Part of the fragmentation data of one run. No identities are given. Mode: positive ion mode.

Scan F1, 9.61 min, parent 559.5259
87.046:475
88.047:282
117.091:228
134.067:208
145.091:242
186.052:168
195.099:158
204.137:144
205.110:134
206.140:149
209.034:134
244.843:139
258.095:129
263.179:129
269.991:158
326.875:228
444.152:144
457.284:153
463.894:173
475.468:134
501.187:144
518.888:213
526.126:144
543.250:139
556.374:653
556.434:292
557.379:619
559.521:1000

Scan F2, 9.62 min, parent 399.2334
83.086:61
84.091:39
101.097:175
135.045:52
143.010:76
155.046:40
162.050:45
171.004:36
188.911:34
190.899:66
199.017:29
199.073:595
200.076:85
225.089:44
231.059:31
233.008:34
250.969:40
255.138:36
272.971:63
299.162:1000
300.161:71
301.166:70
311.294:29
331.112:44
357.145:29
397.112:32
397.333:40
397.657:31

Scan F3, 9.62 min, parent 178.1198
91.055:62
119.049:284
149.016:70
178.124:1000

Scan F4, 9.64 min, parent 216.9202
80.947:770
90.976:1000
131.006:418
166.022:229
170.081:172
171.144:164
178.000:148
216.918:156

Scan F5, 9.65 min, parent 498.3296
87.045:1000
89.058:173
101.070:445
102.123:98
103.040:101
145.064:91
145.085:95
148.089:104
149.024:82
155.019:98
155.177:82
190.908:95
203.129:218
233.179:117
243.232:114
261.176:189
284.809:76
294.950:79
386.174:88
441.237:132
450.734:132
479.395:95
495.294:88
495.342:82
495.577:161
496.278:79
496.577:167
498.327:196

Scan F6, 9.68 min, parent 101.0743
100.074:60
100.660:57
101.070:1000
101.121:117
101.388:40

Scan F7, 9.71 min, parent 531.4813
80.948:72
89.059:54
90.983:82
101.077:84
134.091:79
140.067:54
146.901:54
161.084:69
161.989:84
193.048:64
202.088:72
206.894:84
208.911:61
229.152:74
240.084:51
241.079:66
257.265:77
375.002:61
384.833:56
416.814:59
430.023:59
490.109:72
493.012:54
506.873:74
515.352:64
528.495:54
529.409:54
531.486:1000

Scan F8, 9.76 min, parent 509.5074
89.059:244
99.081:94
135.001:79
145.086:82
157.113:112
162.998:112
187.083:91
219.128:79
223.881:97
226.208:82
253.265:303
254.245:515
278.111:82
281.290:88
282.279:538
283.182:94
283.278:182
299.300:174
311.163:132
339.157:129
357.224:115
372.961:88
429.307:109
441.309:88
465.397:206
495.421:159
507.313:88
509.503:1000

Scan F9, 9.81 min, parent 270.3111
132.990:84
135.002:75
148.085:201
210.055:72
253.045:57
254.257:90
270.314:1000

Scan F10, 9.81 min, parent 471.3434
80.953:576
101.066:678
133.085:491
162.019:339
215.054:695
217.910:373
243.133:390
254.112:424
266.821:305
286.101:474
290.950:424
293.145:305
301.948:373
304.828:390
333.006:390
359.122:390
359.251:441
386.993:458
404.307:593
411.245:339
425.280:729
430.964:305
452.332:424
452.372:593
455.236:339
466.010:373
468.366:576
469.375:1000

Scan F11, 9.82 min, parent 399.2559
83.084:20
98.988:27
101.096:269
118.082:26
125.002:38
127.083:22
137.007:22
169.032:27
199.071:478
200.076:53
201.075:33
217.086:23
243.104:34
243.944:21
256.785:31
299.163:1000
300.166:171
312.301:21
314.988:30
339.152:29
353.221:37
355.208:23
373.701:29
378.009:21
397.297:37
397.448:35
399.251:618

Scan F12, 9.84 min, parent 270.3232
100.077:756
107.062:634
123.080:707
135.006:1000
150.102:854
184.868:561
204.988:537
222.985:463
225.123:463
230.139:512
244.080:683
254.245:634

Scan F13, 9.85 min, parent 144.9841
121.965:1000
122.976:35
131.961:423
132.964:44
133.963:36
144.981:267

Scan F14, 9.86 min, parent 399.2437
80.947:85
89.059:52
92.997:74
98.985:46
101.097:299
117.093:39
124.989:48
142.984:69
143.009:156
199.077:349
213.109:50
243.097:59
254.977:46
260.952:63
267.127:67
296.275:48
296.305:41
299.037:82
299.162:1000
300.162:223
324.909:59
341.228:46
353.228:46
357.166:59
382.398:46
384.375:50
397.267:178
397.407:69

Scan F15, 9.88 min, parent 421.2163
82.947:188
85.098:109
89.060:96
133.085:105
143.055:130
145.917:92
146.980:611
147.984:201
172.147:109
192.906:109
195.121:192
205.110:130
216.928:322
218.200:125
220.069:117
221.055:841
223.123:88
246.992:146
295.242:130
321.099:84
321.141:1000
364.980:134
365.124:100
377.324:163
378.316:92
405.290:100
405.359:88
419.320:88

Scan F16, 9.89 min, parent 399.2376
83.086:62
98.983:97
101.097:330
125.001:137
133.028:69
143.009:46
162.105:60
163.002:66
190.905:64
190.971:112
191.137:44
199.072:380
209.186:68
244.102:85
245.075:64
263.119:60
272.970:95
288.107:73
299.162:1000
300.163:108
301.200:48
311.293:73
340.028:52
396.197:52
397.181:73
397.275:79
397.329:50
397.464:48

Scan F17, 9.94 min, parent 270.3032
135.003:692
136.001:1000
158.188:641
164.150:615
203.031:564
211.005:1000
221.852:846
226.056:410
254.251:590

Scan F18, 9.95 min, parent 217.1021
80.947:246
82.943:61
90.979:136
148.924:25
163.112:45
198.189:28
217.104:1000

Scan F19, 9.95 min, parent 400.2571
83.085:41
98.986:56
101.095:242
102.097:43
142.983:40
173.022:25
199.073:490
201.076:36
226.091:35
253.125:26
270.976:33
298.033:38
298.793:33
299.082:25
299.161:1000
300.169:137
301.179:53
310.304:30
323.176:29
327.206:25
343.188:26
345.237:29
353.215:34
354.243:39
355.221:26
375.045:31
384.229:29
400.253:194

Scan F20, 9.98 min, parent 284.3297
80.948:226
82.946:88
123.120:31
162.069:42
216.920:162
217.078:38
241.238:51
243.284:35
249.033:35
259.888:33
284.329:1000

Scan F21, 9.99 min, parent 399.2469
82.945:32
83.086:30
98.984:83
101.096:240
102.096:32
116.110:32
124.996:45
144.014:36
162.998:56
199.072:679
200.076:38
205.108:30
231.025:36
233.917:28
291.115:36
292.859:31
299.162:1000
300.164:99
310.305:48
314.983:28
331.129:34
339.128:32
355.196:53
365.181:43
394.995:27
397.243:30
397.311:27
399.251:929

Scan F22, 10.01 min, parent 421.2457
82.946:62
85.102:146
146.981:745
158.965:109
165.093:68
176.147:71
203.045:230
205.103:106
218.923:102
219.102:62
221.056:407
223.112:90
223.133:81
226.945:109
241.180:59
244.848:78
265.144:65
271.267:59
321.145:1000
322.142:127
341.185:68
350.921:62
352.093:65
352.930:62
368.002:68
400.281:78
419.129:62
419.269:106

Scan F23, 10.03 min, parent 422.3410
82.945:176
123.118:86
133.086:123
146.983:774
147.983:90
164.996:90
176.782:77
183.205:93
195.122:435
203.038:216
205.097:80
216.927:127
220.997:83
221.054:207
223.116:191
226.954:176
286.104:86
288.089:123
313.886:99
321.145:1000
352.803:86
353.071:123
353.119:80
362.139:83
363.109:96
379.303:389
405.319:105
422.347:117

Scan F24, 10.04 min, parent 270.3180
85.089:69
85.108:77
133.979:51
135.005:187
138.916:85
158.191:64
164.124:51
184.891:54
225.112:49
237.151:74
252.201:79
255.189:97
270.314:1000

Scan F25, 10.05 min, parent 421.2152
80.949:126
85.090:80
107.071:138
113.131:98
146.981:625
158.965:120
195.128:163
198.865:77
203.046:120
216.921:95
217.086:86
221.056:403
222.054:132
223.118:194
226.032:98
226.951:182
249.870:114
321.146:1000
322.137:95
351.256:123
352.902:74
354.270:86
363.173:126
379.303:114
405.320:166
407.348:77
419.244:135
419.282:160

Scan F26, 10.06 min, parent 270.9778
80.948:387
85.103:387
132.984:403
135.006:1000
149.061:532
158.186:468
175.977:387
184.889:274
189.110:306
197.078:468
269.255:468

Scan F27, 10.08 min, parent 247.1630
124.087:1000
125.089:73
148.088:103
165.113:34
189.115:31
206.141:32

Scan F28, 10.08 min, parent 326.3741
87.044:118
90.977:419
140.970:44
158.964:81
191.026:98
191.068:52
206.892:62
225.110:35
268.266:54
282.284:31
282.315:85
283.146:48
306.997:33
324.265:58
324.361:452
326.378:1000

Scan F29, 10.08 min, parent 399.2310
83.085:45
89.060:39
90.975:141
98.981:82
101.095:178
125.001:43
125.020:51
143.010:103
160.903:39
190.971:49
197.077:45
199.073:937
205.118:56
206.902:92
222.982:56
225.087:47
243.108:77
244.074:49
299.162:1000
300.168:112
311.291:97
327.203:54
343.186:77
354.230:54
359.987:66
388.697:66
397.226:58
397.291:56

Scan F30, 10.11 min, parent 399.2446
80.946:55
83.084:32
89.058:50
90.977:32
98.984:71
101.097:261
135.005:52
140.068:31
143.006:87
171.055:37
185.154:45
199.071:758
200.071:52
225.104:58
229.216:37
243.104:69
262.928:34
286.812:52
286.985:45
299.162:1000
300.162:60
312.295:44
333.059:34
353.225:35
356.010:35
363.293:39
397.229:42
397.326:37

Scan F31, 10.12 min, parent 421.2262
89.062:58
90.980:56
133.082:114
139.072:79
146.981:388
151.100:81
164.992:67
195.127:100
197.121:63
216.918:184
218.919:105
221.055:528
221.190:74
223.126:58
224.125:65
226.944:123
227.197:58
237.995:63
252.870:53
252.958:53
321.101:77
321.146:1000
322.148:198
355.149:70
379.309:60
405.359:142
418.993:72
419.273:284

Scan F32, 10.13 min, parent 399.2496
83.086:127
84.089:34
86.981:38
89.061:45
98.985:49
101.099:481
102.860:42
133.088:34
135.003:34
143.017:54
156.051:37
189.007:38
199.075:746
200.073:106
209.119:35
224.156:34
269.155:47
275.977:34
283.266:52
287.293:38
295.126:58
299.161:972
300.164:122
310.317:38
311.300:45
337.198:42
397.435:35
399.253:1000

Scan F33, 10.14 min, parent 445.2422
80.947:254
82.943:116
133.089:85
144.987:97
149.100:91
158.116:100
202.022:75
211.795:75
216.924:66
221.077:91
232.994:75
244.949:81
248.929:66
274.880:91
276.115:75
299.164:132
310.916:88
360.984:81
375.094:103
375.218:81
377.423:75
399.254:655
401.238:69
401.267:85
404.966:72
431.393:91
443.340:545
445.237:1000

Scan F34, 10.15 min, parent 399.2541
80.946:28
83.084:64
89.059:30
90.976:29
98.985:30
99.123:36
101.095:151
109.098:39
115.957:28
117.057:44
190.899:25
199.072:878
201.820:42
232.090:30
232.996:28
243.098:30
283.258:30
294.282:31
299.161:1000
300.166:174
335.217:35
343.149:27
354.929:25
357.150:54
381.318:29
389.287:41
397.322:34
399.252:997

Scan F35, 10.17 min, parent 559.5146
87.044:1000
117.092:139
125.130:130
143.911:122
150.915:152
173.116:170
197.002:135
226.962:252
233.174:122
256.831:152
258.101:113
272.986:109
274.121:117
281.295:139
282.271:109
288.945:113
298.358:113
310.926:165
313.278:135
342.764:122
400.246:156
437.197:217
515.318:256
539.424:148
556.363:256
557.359:322
557.430:191
559.519:700

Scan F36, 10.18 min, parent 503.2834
87.047:58
117.089:48
160.143:92
174.015:77
175.033:63
184.985:82
192.006:67
208.906:70
210.889:63
218.920:67
226.951:53
231.019:75
243.843:51
293.168:53
299.814:58
330.988:89
336.986:51
353.231:63
367.133:65
433.123:65
437.191:51
457.264:224
458.279:77
500.995:51
501.193:53
501.285:51
501.378:243
503.286:1000

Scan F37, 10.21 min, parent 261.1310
90.975:117
147.083:52
179.110:99
203.118:75
217.164:49
218.968:65
231.036:109
245.146:57
256.224:109
261.129:1000

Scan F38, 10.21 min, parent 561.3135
121.103:97
158.961:112
185.894:97
221.085:91
238.977:88
277.219:79
281.296:258
282.279:243
283.257:112
301.087:143
310.311:173
314.887:106
369.005:149
378.856:79
393.315:82
399.245:106
416.280:85
421.241:131
428.286:103
439.328:100
513.380:82
515.323:237
544.479:100
552.191:82
558.380:106
558.449:161
559.374:733
559.518:1000

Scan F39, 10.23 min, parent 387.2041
80.947:66
82.947:46
163.150:43
218.962:35
219.094:62
221.937:37
250.947:52
283.147:37
283.238:64
298.341:31
309.083:35
309.180:41
318.990:46
340.161:41
341.198:168
343.206:60
371.225:50
372.235:41
385.166:54
385.251:312
385.291:381
387.200:1000

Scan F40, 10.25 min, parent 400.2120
83.086:60
90.976:48
98.985:71
101.095:232
128.025:37
135.000:39
148.937:29
199.072:406
200.077:91
225.018:28
225.089:47
233.910:32
262.924:22
283.252:31
284.812:28
296.292:30
299.160:1000
300.162:146
311.290:27
327.195:45
333.202:46
342.043:27
343.183:24
345.239:28
355.152:37
355.179:31
355.206:22
398.192:24

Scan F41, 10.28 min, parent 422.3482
85.099:93
146.980:667
151.101:100
195.123:348
203.042:480
203.133:115
215.105:90
216.920:197
218.921:179
221.056:434
223.116:351
224.116:82
226.951:133
229.113:100
286.992:118
287.994:100
304.987:147
317.774:147
321.141:1000
357.117:93
375.305:82
376.165:111
377.316:168
379.291:125
389.184:104
405.320:104
407.326:108
420.278:108

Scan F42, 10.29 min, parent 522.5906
124.084:1000
125.092:652
190.905:363
222.908:363
223.059:363
226.951:623
227.205:406
229.148:536
234.183:507
260.103:493
264.196:464
270.316:450
281.910:377
289.105:522
330.994:464
385.183:377
397.056:435
397.819:406
453.222:406
454.027:377
477.080:392
483.006:435
509.388:652
514.351:435
514.841:377
518.881:406
519.374:392
520.330:536

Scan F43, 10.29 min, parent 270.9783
85.102:213
90.972:229
135.004:1000
150.916:246
181.007:295
182.892:148
184.886:188
254.250:377
255.194:164
269.266:459

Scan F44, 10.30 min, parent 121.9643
83.057:78
103.953:72
121.966:1000

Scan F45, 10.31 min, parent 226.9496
90.977:1000
112.119:45
117.979:38
127.975:56
158.021:34
158.965:530
161.969:45
167.062:59
203.896:47
211.122:39

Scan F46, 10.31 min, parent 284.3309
80.948:68
82.946:56
90.976:22
116.972:41
148.935:26
153.125:32
187.033:26
201.861:44
216.923:113
216.990:26
225.020:23
228.775:23
242.280:29
268.302:23
282.272:29
284.333:1000

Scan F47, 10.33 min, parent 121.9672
93.057:80
99.008:67
103.954:44
107.887:84
121.965:1000

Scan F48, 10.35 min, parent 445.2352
90.981:305
92.062:227
107.970:336
117.055:180
120.090:234
137.093:203
149.024:266
162.009:156
172.978:164
199.036:164
205.111:180
216.922:195
218.931:203
226.947:172
240.965:172
279.963:211
293.222:188
299.165:180
357.197:242
357.957:211
360.938:211
387.085:164
387.171:289
396.204:172
399.239:1000
400.242:250
404.976:180
443.315:742

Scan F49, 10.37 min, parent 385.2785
80.947:209
87.047:189
109.098:204
140.068:95
175.135:99
191.015:109
208.168:139
217.926:114
243.053:139
251.127:95
261.147:119
282.270:179
296.331:139
316.115:119
317.098:90
318.977:139
338.056:109
341.199:284
383.276:1000
383.313:179

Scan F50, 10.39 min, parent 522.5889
87.043:610
89.003:634
123.083:659
125.089:561
159.134:781
172.976:561
190.166:634
197.077:805
200.128:1000
202.005:537
216.921:1000
218.922:537
239.908:586
255.138:634
258.952:707
272.980:610
276.116:952
283.171:707
289.886:537
327.200:586
347.930:659
355.148:683
368.293:561
381.335:586
396.015:683
465.245:976
519.364:659
520.172:634

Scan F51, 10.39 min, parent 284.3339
80.948:76
111.118:114
133.084:55
138.100:53
148.938:78
180.180:53
216.922:103
216.971:44
217.062:95
220.869:40
226.953:46
228.143:44
231.895:40
242.286:122
278.953:91
284.331:1000

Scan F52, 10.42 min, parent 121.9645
110.920:30
121.966:1000

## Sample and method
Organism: Homo sapiens
Instrument: maXis
Study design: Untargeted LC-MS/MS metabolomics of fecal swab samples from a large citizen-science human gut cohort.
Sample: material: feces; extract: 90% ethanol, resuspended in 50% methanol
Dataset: AmericanGut3K dataset
